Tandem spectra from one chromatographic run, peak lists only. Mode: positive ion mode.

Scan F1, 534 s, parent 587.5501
(183.1134 6)
(184.0766 7)
(251.0904 6)
(257.0705 11)
(263.1044 6)
(294.0982 16)
(295.1039 12)
(324.1279 6)
(340.1055 11)
(587.5455 100)

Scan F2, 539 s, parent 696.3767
(126.0540 22)
(138.0550 54)
(144.0637 12)
(168.0666 16)
(186.0763 10)
(204.0866 44)
(245.1112 10)
(329.1054 8)
(693.4764 100)
(694.4808 78)

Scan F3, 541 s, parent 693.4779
(138.0554 26)
(168.0619 7)
(186.0744 9)
(204.0861 20)
(229.1516 12)
(230.1155 7)
(244.1278 7)
(245.1086 7)
(346.1561 6)
(693.4767 100)

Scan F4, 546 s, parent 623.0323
(393.9691 17)
(413.9790 15)
(415.9716 15)
(455.9880 18)
(475.9921 26)
(477.9880 38)
(540.0048 100)
(541.0084 16)
(558.0157 31)
(623.0323 95)

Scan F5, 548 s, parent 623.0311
(331.9548 14)
(393.9715 27)
(413.9741 16)
(415.9726 13)
(455.9848 20)
(475.9909 20)
(477.9878 41)
(540.0056 100)
(558.0168 32)
(623.0308 77)

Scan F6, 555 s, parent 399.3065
(97.0660 4)
(102.0616 5)
(132.0928 4)
(239.0902 5)
(249.0887 4)
(291.1669 15)
(292.1721 5)
(312.1846 5)
(336.2260 8)
(399.3080 100)

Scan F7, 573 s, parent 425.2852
(171.0152 5)
(183.1059 3)
(195.1085 8)
(229.0508 5)
(241.1177 8)
(315.1176 4)
(324.3287 8)
(336.2293 5)
(382.1749 4)
(425.2863 100)

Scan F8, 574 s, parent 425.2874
(195.1198 5)
(223.1032 7)
(241.1095 9)
(242.1113 7)
(250.0987 5)
(265.1130 6)
(279.2127 5)
(324.3216 12)
(364.1541 6)
(425.2892 100)

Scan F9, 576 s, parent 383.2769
(112.0789 9)
(126.0941 13)
(234.1110 34)
(263.1025 18)
(263.1395 10)
(279.1743 10)
(291.1707 38)
(336.2292 23)
(381.2907 38)
(383.2768 100)

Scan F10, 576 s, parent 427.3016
(140.0975 5)
(162.0521 7)
(167.1013 5)
(179.0495 5)
(199.1284 5)
(203.1201 5)
(324.3255 14)
(425.2195 5)
(425.2934 22)
(427.3023 100)

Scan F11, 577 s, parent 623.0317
(331.9522 16)
(393.9703 21)
(413.9756 16)
(415.9724 14)
(455.9876 23)
(475.9912 26)
(477.9879 37)
(540.0060 100)
(558.0191 32)
(623.0320 86)

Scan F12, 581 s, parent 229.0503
(110.0851 8)
(148.0894 22)
(154.1588 8)
(155.0599 7)
(172.0885 9)
(181.0998 7)
(183.0903 100)
(184.0952 10)
(187.0743 9)
(188.0684 8)

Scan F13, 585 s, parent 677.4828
(130.0552 4)
(244.1274 4)
(273.0877 4)
(277.1374 3)
(503.2425 3)
(515.2853 4)
(517.2997 3)
(675.3948 4)
(675.5145 5)
(677.4808 100)

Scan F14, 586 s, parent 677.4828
(131.0152 4)
(134.0884 6)
(229.1644 6)
(244.1228 5)
(263.1391 4)
(343.2106 4)
(515.2819 12)
(675.2529 4)
(675.4257 5)
(677.4805 100)

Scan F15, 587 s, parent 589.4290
(211.1068 2)
(213.1297 2)
(310.3141 2)
(587.5487 53)
(589.4275 100)

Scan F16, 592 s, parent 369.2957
(131.0078 5)
(159.0655 6)
(176.0505 8)
(221.1562 4)
(222.0579 5)
(248.1118 4)
(252.0945 5)
(253.1034 7)
(279.1704 8)
(369.2958 100)

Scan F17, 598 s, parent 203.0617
(112.0409 8)
(144.0689 7)
(159.0931 9)
(160.0979 8)
(163.0297 8)
(164.1081 9)
(170.0809 8)
(187.0313 8)
(188.0419 11)
(203.0616 100)

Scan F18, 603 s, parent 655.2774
(130.0538 9)
(132.9899 9)
(166.0870 9)
(169.1325 7)
(197.1268 6)
(231.1295 6)
(244.1281 28)
(282.2755 6)
(554.1871 6)
(655.2759 100)

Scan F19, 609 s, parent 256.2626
(102.0946 4)
(167.0706 3)
(183.0559 3)
(210.1115 5)
(211.1144 3)
(212.1264 12)
(225.1653 3)
(229.0577 3)
(254.2460 3)
(256.2610 100)

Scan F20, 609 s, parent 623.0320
(393.9655 19)
(413.9759 15)
(415.9689 12)
(455.9875 18)
(475.9916 19)
(477.9874 49)
(478.9815 10)
(540.0052 100)
(558.0162 30)
(623.0325 82)

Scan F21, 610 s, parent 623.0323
(331.9529 21)
(393.9702 25)
(413.9769 15)
(415.9728 14)
(455.9859 24)
(475.9953 27)
(477.9879 40)
(540.0073 100)
(558.0150 42)
(623.0330 89)

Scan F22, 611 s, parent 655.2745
(147.0741 13)
(191.9004 6)
(244.1284 17)
(245.1284 10)
(301.1057 8)
(329.0841 7)
(423.2645 6)
(652.3140 6)
(653.2202 7)
(655.2780 100)

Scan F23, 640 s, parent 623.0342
(331.9552 11)
(393.9720 21)
(413.9714 18)
(415.9744 17)
(455.9859 18)
(475.9889 26)
(477.9922 36)
(540.0063 85)
(558.0199 23)
(623.0301 100)

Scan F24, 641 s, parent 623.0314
(393.9680 19)
(413.9749 22)
(415.9745 16)
(455.9884 21)
(475.9947 28)
(477.9896 32)
(540.0045 100)
(541.0062 14)
(558.0172 38)
(623.0312 88)

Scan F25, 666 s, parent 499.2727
(167.0892 6)
(174.0208 7)
(184.0761 9)
(195.1125 10)
(198.9849 6)
(215.1339 9)
(257.0519 6)
(384.1556 6)
(441.2016 8)
(499.2751 100)

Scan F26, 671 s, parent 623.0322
(331.9562 13)
(333.9539 17)
(393.9737 36)
(413.9756 18)
(415.9742 18)
(455.9850 28)
(477.9934 43)
(540.0062 100)
(558.0212 45)
(623.0370 100)

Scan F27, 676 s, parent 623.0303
(393.9703 24)
(395.9635 15)
(413.9782 18)
(455.9862 22)
(475.9972 23)
(477.9870 45)
(540.0052 100)
(541.0084 22)
(558.0237 32)
(623.0301 96)

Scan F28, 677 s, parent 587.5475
(151.0714 5)
(158.9641 5)
(211.0320 6)
(276.0925 5)
(297.1544 4)
(329.1976 5)
(471.0699 4)
(499.2505 4)
(585.2266 5)
(587.5458 100)

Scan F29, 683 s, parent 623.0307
(331.9515 17)
(393.9787 13)
(455.9889 14)
(475.9862 15)
(477.9944 29)
(478.9897 15)
(540.0087 100)
(541.0069 19)
(558.0115 36)
(623.0291 90)

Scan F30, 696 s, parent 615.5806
(156.0296 3)
(229.1527 3)
(231.0883 4)
(253.1473 3)
(315.1170 3)
(318.1168 3)
(332.1237 3)
(559.5297 4)
(613.2920 5)
(615.5803 100)

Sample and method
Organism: Cutibacterium acnes
MS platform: maXis
Preparation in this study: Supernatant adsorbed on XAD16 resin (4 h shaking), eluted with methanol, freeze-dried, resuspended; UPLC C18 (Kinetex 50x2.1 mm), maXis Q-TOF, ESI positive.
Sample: setting: anaerobic culture; method: C18 reversed phase, ESI positive, maXis Q-TOF; strain: KPA171202; material: culture supernatant XAD16 extract; medium: BHI liquid medium; treatment: monoculture
Study: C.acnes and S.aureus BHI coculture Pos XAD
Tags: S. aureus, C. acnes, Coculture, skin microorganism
